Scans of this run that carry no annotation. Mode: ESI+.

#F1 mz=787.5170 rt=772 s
140.0673:2.2 154.1089:0.9 198.9871:1.2 229.2600:0.9 315.2972:2.1 342.3438:1.2 366.1315:1.3 398.2869:0.9 518.1849:1.5 529.2079:1.2 559.4496:1.1 576.4026:1.4 580.4130:0.9 597.4328:1.1 612.4292:2.2 620.9017:1.3 643.9066:1.1 646.5671:0.9 687.4761:1.7 724.5428:1.5 730.8243:1.5 787.5287:100.0

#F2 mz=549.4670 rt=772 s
69.0652:44.8 83.0882:53.2 85.1023:82.3 95.0909:34.4 97.0993:42.7 97.1074:28.1 102.0723:25.0 124.0846:27.1 149.1339:25.0 161.0976:29.2 165.1731:46.9 211.1672:28.1 234.9486:25.0 239.2343:100.0 273.2146:40.6 281.1621:29.2 283.3047:31.2 312.2943:51.1 397.2752:36.5 423.2287:44.8 455.4386:26.1 459.7840:45.8

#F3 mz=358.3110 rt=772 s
88.0206:28.8 107.0900:30.3 109.1121:80.3 116.0513:100.0 121.0772:48.5 130.0701:27.3 136.0745:30.3 151.1199:37.9 160.0060:30.3 257.0783:30.3 259.1479:30.3 273.0976:27.3 294.0258:54.6 297.0627:44.0 301.1282:36.4 312.1068:28.8 314.2877:27.3 316.2130:27.3 340.3667:34.9 341.1599:34.9

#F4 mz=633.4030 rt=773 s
98.0994:46.8 125.1352:55.3 227.0396:42.5 229.1583:44.7 239.1307:42.5 265.0959:42.5 347.1856:100.0 416.3471:48.9 441.7098:51.1 515.2762:55.3 529.3776:44.7 549.5251:53.2 565.1520:44.7 574.9955:87.2 583.0438:57.4 592.3695:44.7 597.3954:89.4 598.9026:51.1 601.8562:68.1 603.9044:61.7 615.7436:87.2 616.4352:44.7

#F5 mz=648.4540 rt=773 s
87.0458:16.9 117.0914:100.0 117.0997:37.1 157.1209:30.3 166.0937:28.9 175.1290:15.5 176.1396:14.8 201.1311:16.9 223.8773:16.9 233.1847:29.6 387.2498:16.2 448.2253:15.5 519.3374:21.1 539.3632:14.8 584.8645:31.7 590.3401:31.7 614.8035:18.3 620.3808:16.9 620.7379:15.5 620.9084:16.2 636.3875:16.9 648.4523:30.3

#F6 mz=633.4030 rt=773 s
101.0592:40.2 177.1140:19.7 206.0450:18.8 247.1994:18.0 343.2092:27.9 423.2231:21.3 454.3822:18.8 476.7450:18.8 495.3750:58.2 496.3960:32.8 504.3489:24.6 504.3979:19.7 533.0192:100.0 534.3234:22.9 574.3885:25.4 576.3644:24.6 599.4008:28.7 611.8392:18.0 615.4796:20.5 615.5118:20.5 617.3839:18.8 621.9473:18.8

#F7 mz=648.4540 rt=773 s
69.0429:28.2 97.0727:37.2 115.0764:29.5 117.0933:57.7 121.0964:28.2 137.1075:46.2 175.1337:57.7 220.8780:33.3 260.1579:25.6 284.2721:25.6 286.0315:38.5 340.3535:25.6 359.3254:100.0 394.2353:25.6 426.2483:34.6 479.3476:30.8 520.2629:37.2 564.4130:26.9 590.4869:29.5 606.8879:30.8 607.3884:30.8 648.4556:71.8

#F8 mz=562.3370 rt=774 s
80.0493:25.0 89.0620:100.0 119.0927:21.7 124.0781:23.9 133.0844:32.6 151.0727:32.6 175.0394:21.7 233.1012:56.5 237.1495:25.0 271.1413:20.7 284.1393:22.8 291.1333:21.7 303.1237:28.3 303.2348:21.7 415.0412:20.7 430.2538:29.3 487.3947:27.2 500.4495:26.1 506.3485:27.2 521.4100:45.7 532.3662:20.7 532.8454:26.1

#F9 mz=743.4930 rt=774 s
121.1055:4.6 146.9843:6.2 175.1333:5.6 224.1703:2.8 275.1030:5.4 289.9152:3.5 325.2066:3.4 392.3125:2.8 471.5539:3.1 508.2005:3.1 515.2621:3.9 532.3574:2.9 576.3755:3.1 576.4038:5.1 601.5103:3.4 619.4799:4.5 626.9074:4.6 699.5160:5.4 701.3145:5.4 723.0530:2.9 726.6718:4.5 743.5015:100.0

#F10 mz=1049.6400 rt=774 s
155.1033:2.9 424.1752:2.1 615.1885:4.0 644.4622:2.2 647.4782:2.0 660.4066:2.1 906.4424:2.5 929.4167:2.0 1007.0113:2.1 1031.7004:3.5 1049.6309:100.0

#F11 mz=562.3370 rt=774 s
93.0943:47.6 108.0917:47.6 146.0979:50.0 155.1001:100.0 155.1905:90.5 177.1127:57.2 193.0954:78.5 205.0459:73.8 234.2302:52.4 254.2659:57.2 257.1322:61.9 265.1794:57.2 317.2250:73.8 333.0160:47.6 364.3133:52.4 377.1074:66.7 423.2072:52.4 521.3668:47.6 532.3394:57.2 532.8618:47.6 532.8785:57.2 537.2295:52.4

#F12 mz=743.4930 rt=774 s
117.0939:1.5 131.0676:1.1 313.2729:1.1 424.2128:1.1 487.8384:1.1 507.8999:1.1 543.8555:1.5 562.3524:1.2 588.4531:2.5 595.3918:1.2 602.5247:1.3 670.9393:1.1 683.4871:1.3 686.3249:1.6 700.4955:1.4 709.9263:1.4 715.4270:1.1 715.4559:1.6 730.3397:1.2 743.5014:100.0

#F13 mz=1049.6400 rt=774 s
135.1116:16.5 234.0841:23.8 557.0183:34.8 611.2460:16.5 641.4186:24.8 668.7559:24.8 670.9724:25.7 724.4846:19.3 734.4629:16.5 786.8311:29.3 909.9446:18.3 986.6268:17.4 1021.6777:19.3 1032.3813:18.3 1049.6534:100.0

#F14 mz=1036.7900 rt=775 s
89.0630:4.4 117.0937:3.5 133.0853:2.5 253.2860:2.6 305.2059:3.7 341.3397:2.4 353.2137:2.4 415.2658:2.6 429.3397:2.6 431.1702:3.7 529.3389:2.4 618.4738:2.6 641.4462:3.2 675.5040:2.4 736.2878:3.0 737.5953:4.2 772.5447:3.7 798.8008:2.7 953.6949:3.2 1019.7475:5.9 1020.7636:5.1 1036.7859:100.0

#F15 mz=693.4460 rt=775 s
115.0750:41.5 175.1309:32.3 225.1185:43.1 233.1815:41.5 262.1552:47.7 297.1864:38.5 301.1833:33.8 388.1985:40.0 424.2125:44.6 494.3449:46.2 496.3255:41.5 506.9785:38.5 509.3614:53.8 546.2596:33.8 552.4860:36.9 571.0687:47.7 630.7337:100.0 653.4207:41.5 664.3840:32.3 666.0809:83.1 675.4437:38.5 691.7791:36.9

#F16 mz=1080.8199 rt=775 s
175.1410:19.5 219.1211:8.2 364.9785:10.9 473.4162:14.9 511.3425:8.2 561.4706:11.3 623.2455:8.2 662.4066:26.3 737.4787:13.6 762.4987:9.1 910.5284:8.2 964.4843:8.6 971.2474:10.9 976.7006:12.7 1044.8212:10.0 1064.7954:8.2 1072.1565:8.6 1080.8193:100.0

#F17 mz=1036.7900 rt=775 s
133.0870:78.0 261.1483:32.2 309.1774:30.5 341.3372:100.0 385.3615:33.9 397.2558:30.5 525.2789:30.5 532.8698:56.0 555.2509:39.0 650.5117:32.2 697.5262:40.7 767.4626:30.5 779.5348:57.6 811.9826:54.3 867.4126:32.2 869.5571:59.3 919.5591:40.7 929.5286:32.2 1017.8583:42.4 1019.7486:88.1 1020.7481:88.1 1021.5068:56.0

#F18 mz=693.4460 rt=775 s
175.1336:27.4 186.2022:39.7 213.1291:32.9 233.1752:26.0 238.8794:32.9 251.8784:26.0 291.2328:42.4 297.2759:39.7 312.1887:28.8 407.1664:24.6 407.3161:67.1 437.1943:24.6 519.3622:24.6 548.0568:24.6 550.4893:27.4 551.1394:24.6 552.5060:100.0 576.4402:28.8 597.4778:35.6 639.4806:26.0 670.9517:28.8 677.4539:35.6

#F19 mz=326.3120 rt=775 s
85.1041:86.8 88.0763:30.3 88.0839:26.3 102.0936:100.0 103.0921:32.9 127.0536:27.6 130.1183:52.6 143.0801:38.1 158.1544:56.6 164.9312:28.9 168.0548:36.8 182.9781:56.6 186.2278:36.8 197.8783:47.4 200.2022:30.3 215.2232:36.8 218.1963:27.6 237.0694:28.9 253.1796:32.9 285.1039:59.2 285.2706:30.3 318.1613:67.1

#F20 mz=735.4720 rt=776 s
99.0802:4.8 101.0956:6.9 265.1718:5.5 371.2960:4.4 423.2394:6.9 488.3466:9.0 506.4388:4.2 518.4843:4.4 546.4614:4.2 554.5057:11.1 555.5326:18.2 556.5090:7.4 561.4484:7.8 565.2744:4.2 566.3986:5.0 573.5195:14.9 613.5591:4.4 651.1025:4.8 678.4900:10.6 686.4170:5.3 695.3832:4.4 735.4756:100.0

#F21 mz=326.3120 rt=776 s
83.0836:46.7 88.0804:76.2 102.0895:24.6 109.1049:28.3 137.1003:24.6 144.1385:25.8 161.1312:24.6 173.0717:29.5 173.9894:35.6 186.1922:36.9 189.1674:24.6 203.1362:24.6 233.0417:27.0 240.1754:23.3 243.2470:25.8 267.0011:30.7 271.2490:28.3 282.1549:24.6 285.1030:100.0 285.1136:40.5 286.1033:51.6 309.0581:24.6

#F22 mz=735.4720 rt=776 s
101.0617:4.6 144.0811:3.2 217.1680:5.5 222.1710:4.9 281.1612:3.9 311.1237:5.6 414.2077:3.5 423.2265:5.6 440.1216:3.6 540.7106:4.3 554.5202:10.7 555.5209:14.6 556.5371:3.8 566.1552:3.5 572.5274:7.1 573.5502:5.1 589.3939:5.2 594.2978:6.4 594.3389:7.5 610.7991:4.5 725.9636:3.6 735.4695:100.0

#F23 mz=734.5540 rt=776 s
159.0851:6.6 282.2777:13.6 287.2325:4.5 314.2808:9.1 357.0912:5.4 393.3304:5.9 536.4944:12.9 536.5143:9.0 537.4956:6.5 537.5274:11.1 554.4759:5.6 554.4964:19.0 554.5195:100.0 555.5239:26.4 572.5161:48.3 572.5361:44.9 572.5602:13.8 573.5165:23.0 573.5364:12.8 576.5093:5.9 694.3816:5.0 694.5060:4.8

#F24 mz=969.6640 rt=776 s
424.2163:2.5 559.2771:1.7 599.4718:2.0 685.6041:1.9 693.3322:1.8 693.8127:4.4 727.8367:1.8 801.8260:2.2 811.4569:2.0 833.4238:2.6 844.0430:2.0 891.0952:2.8 961.1324:2.0 963.5632:1.7 969.6519:100.0

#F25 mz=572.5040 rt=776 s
60.0440:7.2 211.1477:5.9 252.2702:7.7 264.2622:13.4 264.2776:41.8 265.2865:6.5 270.2873:7.7 282.2384:7.2 282.2664:13.6 282.2805:37.5 283.2809:25.3 300.2877:16.3 300.3003:13.7 361.1935:5.9 496.1334:5.4 527.3951:5.4 536.4970:12.0 536.5332:9.0 537.5112:20.1 554.5089:100.0 554.5391:52.7 555.5168:29.3

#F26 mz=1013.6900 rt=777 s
367.2288:1.8 686.6287:1.8 700.9962:1.8 707.9990:2.3 745.5178:2.5 756.6277:2.6 777.1700:10.4 788.9830:2.0 803.4728:1.9 810.4431:3.8 827.5645:2.7 829.4449:2.9 851.5472:2.2 855.5203:1.8 916.8658:2.1 967.5687:2.5 975.9792:1.8 978.6614:1.9 996.5469:2.1 1013.6779:100.0

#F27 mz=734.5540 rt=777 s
167.9777:8.5 231.1178:19.7 237.2276:7.1 264.2746:9.4 282.2763:11.0 314.2790:6.3 344.2754:7.0 356.7257:5.9 451.3493:5.1 536.4937:8.6 536.5058:19.7 554.4872:8.1 554.5139:100.0 554.5342:46.8 555.5239:36.8 555.5494:9.2 572.5233:99.0 572.5566:7.7 573.5112:11.4 573.5349:26.0 609.2355:5.5 646.4227:5.3

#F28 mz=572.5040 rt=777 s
135.1239:14.0 204.1810:5.6 252.2773:8.3 261.8911:7.2 264.2598:22.6 265.2661:10.0 272.2685:18.7 282.2776:86.7 283.2827:5.6 300.2904:64.6 332.2860:9.7 344.2846:7.9 373.2397:5.6 489.2242:6.5 507.5219:10.8 517.2834:5.9 526.4319:6.8 536.5066:24.6 554.5120:100.0 554.5364:22.4 555.5127:17.0 555.5297:12.2

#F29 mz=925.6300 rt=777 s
87.0399:1.2 117.0928:2.0 139.1151:1.9 194.1227:2.3 280.1585:1.4 320.0618:1.8 472.1868:1.9 481.3738:1.2 570.3550:1.3 586.1068:1.2 605.4583:2.2 630.4839:1.8 636.1595:1.6 649.4666:1.2 673.4520:1.3 842.7207:1.6 866.5689:1.3 866.7661:1.4 880.5489:1.7 900.8456:4.2 908.0795:1.7 925.6238:100.0

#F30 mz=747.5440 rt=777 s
135.0783:4.0 245.0720:4.5 333.2401:5.2 365.2675:5.6 408.4004:4.0 423.2144:4.9 427.1169:4.0 531.3580:4.0 564.3662:13.5 576.4736:12.8 623.0795:5.4 649.4673:7.6 665.9263:5.9 667.4410:4.7 687.5011:4.0 711.0108:13.3 711.4863:5.2 724.4628:6.1 726.4442:4.9 738.9687:6.8 747.5499:100.0

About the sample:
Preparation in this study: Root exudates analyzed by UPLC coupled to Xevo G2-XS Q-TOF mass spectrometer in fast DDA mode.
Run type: pooled QC
Title: CoverCrop RootExudates LCMS/MS DDA
Keywords: cover crops
